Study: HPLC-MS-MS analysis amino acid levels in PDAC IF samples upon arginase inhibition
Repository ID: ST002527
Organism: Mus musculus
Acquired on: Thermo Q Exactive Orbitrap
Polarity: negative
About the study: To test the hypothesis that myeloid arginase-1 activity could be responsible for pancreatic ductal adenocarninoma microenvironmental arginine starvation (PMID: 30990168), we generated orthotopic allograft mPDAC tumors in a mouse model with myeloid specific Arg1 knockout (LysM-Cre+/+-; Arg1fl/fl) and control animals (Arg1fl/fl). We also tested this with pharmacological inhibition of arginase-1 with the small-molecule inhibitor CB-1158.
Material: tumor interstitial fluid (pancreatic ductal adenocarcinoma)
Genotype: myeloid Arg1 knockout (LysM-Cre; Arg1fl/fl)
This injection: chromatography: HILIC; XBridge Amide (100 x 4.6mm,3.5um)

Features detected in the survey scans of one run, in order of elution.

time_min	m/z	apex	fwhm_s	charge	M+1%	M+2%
8.54	392.2014	7.8e4	6	-	-	-
8.54	253.0566	6.4e4	6	-	-	-
8.54	160.0252	6.1e4	6	-	-	-
8.54	257.0659	5.3e4	6	-	-	-
8.57	133.0308	2.2e5	6	-	-	-
8.57	131.0591	2.0e5	10	-	-	-
8.57	89.0372	1.8e5	7	-	-	-
8.57	220.0937	6.7e4	7	-	-	-
8.57	168.0359	6.7e4	10	-	-	-
8.57	288.0512	5.5e4	10	-	-	-
8.59	132.9724	5.8e5	6	-	-	-
8.59	72.9932	5.6e5	6	-	-	-
8.59	261.1315	3.9e5	10	-	-	-
8.59	127.0013	3.2e5	11	-	-	-
8.59	133.0054	3.2e5	20	-	-	-
8.59	130.0671	1.3e5	7	-	-	-
8.59	130.0579	1.2e5	11	-	-	-
8.59	200.0540	1.1e5	11	-	-	-
8.59	94.9805	6.5e4	14	-	-	-
8.59	249.1206	5.4e4	7	-	-	-
8.61	306.0765	7.2e5	13	1	11	8
8.61	133.0554	7.0e5	4	-	-	-
8.61	345.1436	5.4e5	7	-	-	-
8.61	133.1754	2.8e5	8	-	-	-
8.61	132.9599	2.4e5	6	-	-	-
8.61	89.0342	2.2e5	22	-	-	-
8.61	132.3028	2.0e5	7	-	-	-
8.61	88.9948	1.5e5	16	-	-	-
8.61	136.0218	1.2e5	20	-	-	-
8.61	114.9997	1.1e5	11	-	-	-
8.61	244.0839	7.8e4	10	-	-	-
8.61	321.0496	7.1e4	14	-	-	-
8.61	271.1019	5.7e4	7	-	-	-
8.61	118.0157	5.4e4	6	-	-	-
8.61	167.8776	5.1e4	13	-	-	-
8.61	485.1421	5.0e4	7	-	-	-
8.64	89.0474	3.5e5	33	-	-	-
8.64	132.9952	2.8e5	11	-	-	-
8.64	133.0240	2.4e5	20	-	-	-
8.64	92.0345	1.6e5	40	-	-	-
8.64	118.0555	1.5e5	14	-	-	-
8.64	316.1346	1.3e5	9	-	-	-
8.64	91.0442	1.0e5	11	-	-	-
8.64	118.0473	1.0e5	7	-	-	-
8.64	75.0129	9.8e4	13	-	-	-
8.64	315.0713	8.1e4	7	-	-	-
8.64	118.0859	6.4e4	10	-	-	-
8.66	375.1542	7.3e5	10	1	15	-
8.66	122.0582	3.6e5	13	-	-	-
8.66	380.1649	3.5e5	10	-	-	-
8.66	390.1173	2.6e5	10	-	-	-
8.66	133.7313	2.4e5	10	-	-	-
8.66	72.0091	1.8e5	13	-	-	-
8.66	414.0941	1.7e5	13	-	-	-
8.66	398.1203	1.5e5	13	-	-	-
8.66	146.8709	1.1e5	10	-	-	-
8.66	88.6348	9.9e4	10	-	-	-
8.66	280.2364	9.0e4	35	-	-	-
8.66	239.0342	7.4e4	7	-	-	-
8.66	87.6575	4.9e4	11	-	-	-
8.66	61.0202	4.4e4	6	-	-	-
8.68	146.0387	7.9e5	11	-	-	-
8.68	72.9932	6.7e5	14	-	-	-
8.68	132.6945	3.6e5	20	-	-	-
8.68	146.0372	3.3e5	11	-	-	-
8.68	146.0948	3.2e5	9	-	-	-
8.68	145.6782	2.1e5	10	-	-	-
8.68	125.0657	9.8e4	12	-	-	-
8.68	79.0311	5.8e4	10	-	-	-
8.71	346.1275	7.4e5	13	1	15	-
8.71	275.0214	5.7e5	11	-	-	-
8.71	409.1631	3.7e5	9	-	-	-
8.71	133.3337	3.3e5	7	-	-	-
8.71	146.4135	2.3e5	9	-	-	-
8.71	244.0228	2.2e5	10	-	-	-
8.71	441.1049	1.2e5	10	-	-	-
8.71	425.1310	1.2e5	9	-	-	-
8.71	282.2522	9.7e4	13	-	-	-
8.71	122.0645	9.1e4	14	-	-	-
8.71	329.0728	7.9e4	14	-	-	-
8.71	452.1544	7.4e4	9	-	-	-
8.73	147.0431	7.3e5	12	-	-	-
8.73	133.0564	7.1e5	17	-	-	-
8.73	168.0278	4.2e5	12	-	-	-
8.73	315.0810	4.1e5	9	-	-	-
8.73	331.0552	4.1e5	9	-	-	-
8.73	133.0225	4.0e5	22	-	-	-
8.73	170.0525	3.9e5	13	-	-	-
8.73	134.0492	3.5e5	10	-	-	-
8.73	284.2676	2.9e5	92	-	-	-
8.73	308.9921	2.8e5	10	-	-	-
8.73	132.9987	2.5e5	16	-	-	-
8.73	164.0387	2.2e5	13	-	-	-
8.73	184.0018	2.1e5	10	-	-	-
8.73	133.0698	1.9e5	13	-	-	-
8.73	107.0664	1.6e5	9	-	-	-
8.73	293.0991	1.5e5	7	-	-	-
8.73	267.0721	1.5e5	16	-	-	-
8.73	274.0253	1.5e5	10	-	-	-
8.73	88.9957	1.2e5	30	-	-	-
8.73	82.0301	8.9e4	29	-	-	-
8.73	119.0481	8.7e4	10	-	-	-
8.73	299.1005	8.6e4	12	-	-	-
8.73	189.0880	7.0e4	12	-	-	-
8.73	137.0358	6.1e4	33	-	-	-
8.76	331.1278	5.4e5	9	1	14	-
8.76	151.0563	4.0e5	12	-	-	-
8.76	228.0489	2.8e5	12	-	-	-
8.76	373.1498	1.3e5	6	-	-	-
8.76	129.0324	6.9e4	27	-	-	-
8.76	244.0140	6.7e4	6	-	-	-
8.78	135.0313	5.3e5	47	-	-	-
8.78	145.9976	3.7e5	12	-	-	-
8.78	74.0272	2.6e5	6	-	-	-
8.78	146.0250	2.3e5	9	-	-	-
8.78	128.0305	2.0e5	13	-	-	-
8.78	337.0584	1.6e5	12	-	-	-
8.78	394.1437	1.5e5	7	-	-	-
8.78	317.0392	1.3e5	7	-	-	-
8.78	145.8597	1.3e5	6	-	-	-
8.78	133.7325	1.1e5	13	-	-	-
8.78	272.0540	1.1e5	10	-	-	-
8.78	128.0535	9.6e4	6	-	-	-
8.78	146.4161	8.4e4	10	-	-	-
8.78	493.1090	8.2e4	9	-	-	-
8.78	74.0174	7.2e4	10	-	-	-
8.78	317.0999	6.0e4	9	-	-	-
8.78	127.9963	5.4e4	14	-	-	-
8.78	74.0916	5.3e4	12	-	-	-
8.78	113.0487	5.2e4	24	-	-	-
8.78	78.9586	4.8e4	11	-	-	-
8.78	74.0207	4.7e4	9	-	-	-
8.78	224.0858	3.9e4	13	-	-	-
8.81	471.1514	5.2e5	9	1	14	-
8.81	132.9967	4.0e5	16	-	-	-
8.81	133.1751	2.9e5	16	-	-	-
8.81	145.0553	2.8e5	12	-	-	-
8.81	74.0227	2.4e5	10	-	-	-
8.81	132.8525	2.1e5	10	-	-	-
8.81	361.1021	2.1e5	9	-	-	-
8.81	74.0076	1.4e5	12	-	-	-
8.81	314.0972	1.2e5	6	-	-	-
8.81	74.0319	8.4e4	13	-	-	-
8.81	330.0714	8.4e4	7	-	-	-
8.81	127.0464	8.3e4	12	-	-	-
8.81	192.0231	8.2e4	16	-	-	-
8.81	145.0802	8.0e4	9	-	-	-
8.81	431.0858	7.9e4	9	-	-	-
8.81	325.0778	7.4e4	10	-	-	-
8.81	73.8921	7.2e4	13	-	-	-
8.83	133.0262	2.8e5	19	-	-	-
8.83	75.0219	1.4e5	15	-	-	-
8.83	145.0412	9.9e4	10	-	-	-
8.83	118.9987	5.3e4	13	-	-	-
8.86	110.9852	3.4e5	17	-	-	-
8.86	78.9591	1.8e5	6	-	-	-
8.86	89.2006	1.7e5	27	-	-	-
8.86	156.0278	1.7e5	15	-	-	-
8.86	300.0815	1.5e5	7	-	-	-
8.86	236.9878	1.2e5	12	-	-	-
8.86	145.4265	1.1e5	12	-	-	-
8.86	369.0686	1.1e5	7	-	-	-
8.86	313.1129	1.0e5	9	-	-	-
8.86	139.0448	9.2e4	7	-	-	-
8.86	302.5333	8.9e4	10	-	-	-
8.86	215.0458	8.8e4	9	-	-	-
8.86	152.9957	7.3e4	20	-	-	-
8.86	132.9092	7.2e4	13	-	-	-
8.86	227.2016	5.8e4	32	-	-	-
8.86	325.0416	4.8e4	26	-	-	-
8.88	258.0382	6.9e5	10	-	-	-
8.88	429.1047	5.2e5	7	1	10	-
8.88	125.0356	5.1e5	13	-	-	-
8.88	134.0470	5.0e5	12	-	-	-
8.88	146.0587	5.0e5	13	-	-	-
8.88	209.0302	4.7e5	15	-	-	-
8.88	165.0404	4.6e5	15	-	-	-
8.88	114.0197	3.9e5	20	-	-	-
8.88	304.0439	3.7e5	7	-	-	-
8.88	291.1308	3.5e5	9	-	-	-
8.88	281.2485	3.5e5	102	-	-	-
8.88	89.0017	3.0e5	26	-	-	-
8.88	136.0372	2.9e5	12	-	-	-
8.88	347.0860	2.6e5	7	-	-	-
8.88	360.1177	2.1e5	9	-	-	-
8.88	133.3361	1.5e5	14	-	-	-
8.88	329.0870	1.4e5	9	-	-	-
8.88	213.0169	1.3e5	13	-	-	-
8.88	479.0937	1.2e5	7	-	-	-
8.88	131.7142	1.2e5	9	-	-	-
8.88	398.0741	9.6e4	9	-	-	-
8.88	132.3463	9.3e4	10	-	-	-
8.88	428.1098	7.7e4	12	-	-	-
8.88	97.0407	7.6e4	10	-	-	-
8.88	382.0998	7.4e4	7	-	-	-
8.88	134.8946	7.3e4	9	-	-	-
8.88	287.0496	7.1e4	9	-	-	-
8.88	303.0235	6.8e4	7	-	-	-
8.88	467.0605	6.7e4	6	-	-	-
8.88	343.0914	4.8e4	7	-	-	-
